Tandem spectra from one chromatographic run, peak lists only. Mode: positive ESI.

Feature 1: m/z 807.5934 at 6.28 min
357.2792:83, 415.2822:1000, 416.2851:258, 417.2877:43, 433.2921:137, 434.2950:44, 608.4202:42, 608.9206:33

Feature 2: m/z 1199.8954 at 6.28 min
415.2822:698, 416.2856:158, 433.2928:96, 807.5740:1000, 808.5782:517, 809.5818:137, 810.5842:33

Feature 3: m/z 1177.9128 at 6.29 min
339.2666:38, 357.2792:1000, 358.2830:247, 359.2851:41, 375.2899:501, 376.2941:115, 377.2957:31, 393.3002:59, 767.5814:105, 768.5849:65, 785.5922:1000, 786.5967:521, 787.6003:141, 788.5969:33

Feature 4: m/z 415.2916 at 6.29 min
107.0854:237, 121.1025:281, 135.1170:435, 147.1149:198, 149.1311:309, 161.1315:384, 189.1621:192, 201.1646:222, 247.1683:264, 357.2774:638, 358.2806:374, 395.2262:407, 396.2284:202, 413.2347:1000

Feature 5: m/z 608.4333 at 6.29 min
215.1800:32, 339.2698:48, 357.2792:1000, 358.2831:286, 359.2883:42, 403.2682:61, 412.2715:75, 421.2751:53, 431.2453:55, 449.2594:70, 467.2656:53, 599.9181:35

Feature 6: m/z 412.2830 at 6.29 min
119.0871:53, 133.1020:49, 149.1324:96, 161.1334:91, 215.1816:85, 243.2062:52, 261.1862:54, 275.2015:70, 301.2138:54, 339.2685:124, 357.2788:1000, 358.2816:324, 395.2261:47, 397.3079:61

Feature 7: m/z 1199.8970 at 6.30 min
415.2826:660, 416.2864:200, 417.2890:43, 433.2936:139, 434.2997:35, 807.5736:1000, 808.5763:406, 809.5846:177

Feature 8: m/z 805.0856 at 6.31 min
415.2819:1000, 416.2840:160, 433.2914:166, 608.4227:85, 608.9152:56

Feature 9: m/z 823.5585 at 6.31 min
357.2765:494, 412.8092:348, 431.2553:652, 449.2571:798, 467.2660:506, 517.3571:376, 587.7970:382, 611.4058:326, 627.3880:1000, 628.8909:466

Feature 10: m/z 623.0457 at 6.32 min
291.9402:55, 331.9543:42, 351.9606:65, 353.9551:57, 393.9722:165, 413.9766:124, 415.9743:122, 455.9893:116, 475.9944:191, 477.9893:365, 478.9901:50, 540.0060:1000, 541.0076:102, 558.0171:230

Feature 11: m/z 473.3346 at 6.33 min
90.9779:489, 162.8904:452, 217.0853:430, 219.0082:504, 413.2278:644, 414.2433:778, 429.2328:511, 431.2483:623, 447.2392:1000, 449.2551:964

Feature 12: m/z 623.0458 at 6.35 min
331.9525:110, 333.9450:50, 353.9567:59, 393.9691:146, 413.9772:122, 415.9752:144, 455.9862:182, 457.9806:48, 475.9908:219, 477.9875:341, 478.9805:51, 540.0054:1000, 541.0096:109, 558.0172:322

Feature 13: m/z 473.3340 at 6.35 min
326.8618:386, 354.0721:367, 429.2347:1000, 447.2437:848, 448.2408:519, 453.2974:424, 471.3089:741

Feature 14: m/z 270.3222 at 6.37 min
84.9585:125, 102.1279:66, 132.9316:119, 139.0089:73, 162.9172:71, 184.2029:106, 185.2093:105, 186.2220:1000, 187.2258:136

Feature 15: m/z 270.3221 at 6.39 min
85.1029:33, 102.1269:67, 166.8715:31, 184.2092:129, 186.2214:1000, 187.2279:152

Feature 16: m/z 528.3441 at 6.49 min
107.0860:170, 135.1159:147, 147.1148:171, 149.1337:142, 185.1324:129, 215.1812:265, 236.0930:206, 321.2582:241, 330.1744:124, 339.2703:695, 356.1881:134, 492.3108:1000, 493.3141:196, 494.3113:131

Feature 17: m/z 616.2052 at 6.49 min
276.0640:138, 382.1352:143, 408.1501:644, 424.1487:444, 426.1600:147, 452.1401:1000, 453.1434:375, 454.1393:515, 470.1483:470, 471.1594:156, 472.1460:147, 486.1276:138, 487.1280:137, 598.1816:168

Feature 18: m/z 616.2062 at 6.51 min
294.0692:146, 382.1405:158, 408.1503:287, 410.1470:127, 424.1453:271, 426.1468:104, 452.1407:1000, 453.1441:268, 454.1394:199, 470.1540:391, 471.1549:117, 472.1481:111, 486.1322:185, 540.0048:142

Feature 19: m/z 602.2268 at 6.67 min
147.0807:560, 148.0847:106, 278.0735:415, 279.0792:136, 280.0727:159, 292.0898:1000, 293.0923:232, 294.0873:332, 438.1633:464, 439.1646:162, 440.1609:119, 456.1700:210, 458.1682:65, 584.2032:86

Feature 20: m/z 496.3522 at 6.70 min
86.0960:93, 104.1072:331, 105.1100:31, 125.0001:122, 184.0731:1000, 185.0754:54, 313.2749:32

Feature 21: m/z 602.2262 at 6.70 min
147.0812:519, 278.0732:386, 280.0718:133, 280.0862:119, 292.0890:1000, 293.0905:231, 294.0853:225, 295.0967:95, 438.1577:480, 439.1646:187, 440.1560:191, 456.1730:221, 458.1716:125, 584.2034:76

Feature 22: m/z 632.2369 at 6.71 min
145.0656:133, 177.0918:1000, 178.0973:115, 179.1062:151, 190.1028:64, 292.0905:320, 294.0838:60, 468.1729:662, 469.1729:216, 470.1725:156, 471.1816:61, 614.2073:184, 615.2136:103, 616.2112:76

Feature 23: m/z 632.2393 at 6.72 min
145.0651:211, 177.0909:1000, 178.0921:89, 190.1001:95, 279.0805:101, 292.0887:356, 294.0875:88, 468.1722:659, 469.1752:215, 470.1697:261, 471.1765:108, 614.2053:155, 615.2180:92, 616.2115:94

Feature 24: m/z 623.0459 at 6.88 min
247.9340:59, 331.9533:126, 351.9608:65, 373.9619:59, 393.9684:164, 395.9641:60, 413.9807:129, 415.9717:173, 455.9880:170, 475.9962:212, 477.9873:392, 540.0053:1000, 541.0078:110, 558.0173:328

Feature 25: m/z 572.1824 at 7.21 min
278.0762:52, 280.0695:76, 380.1325:61, 382.1330:78, 390.1001:57, 408.1125:197, 409.1185:141, 410.1132:156, 426.1268:1000, 427.1300:298, 428.1205:278, 429.1331:92, 433.2623:81, 451.2668:88

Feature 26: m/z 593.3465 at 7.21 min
180.1017:452, 181.1044:54, 301.1542:1000, 302.1575:145, 303.1681:47

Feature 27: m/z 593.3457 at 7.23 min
180.1024:326, 181.1028:31, 301.1546:1000, 302.1582:149

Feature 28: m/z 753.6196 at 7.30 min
135.1170:46, 149.1325:40, 163.1478:56, 177.1648:58, 191.1787:45, 195.1378:55, 205.1599:43, 249.1843:52, 263.2019:54, 323.2734:97, 341.2835:125, 342.2862:43, 359.2953:1000, 360.2982:267

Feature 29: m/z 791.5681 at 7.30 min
359.2975:67, 415.2509:332, 416.2531:87, 433.2625:463, 434.2650:162, 451.2730:1000, 452.2765:313, 453.2792:76, 454.2735:31

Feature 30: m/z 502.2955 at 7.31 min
397.2413:298, 398.2459:87, 415.2516:582, 416.2582:145, 417.2626:30, 433.2622:709, 434.2681:210, 435.2682:48, 451.2732:1000, 452.2740:301, 453.2777:61, 469.2823:39

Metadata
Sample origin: Homo sapiens
Mass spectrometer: maXis
Preparation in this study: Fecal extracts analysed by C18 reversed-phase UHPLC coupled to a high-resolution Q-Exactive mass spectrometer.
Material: feces
Clinical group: ulcerative colitis
Project: IBD Severity Part 2 Human Samples
MassIVE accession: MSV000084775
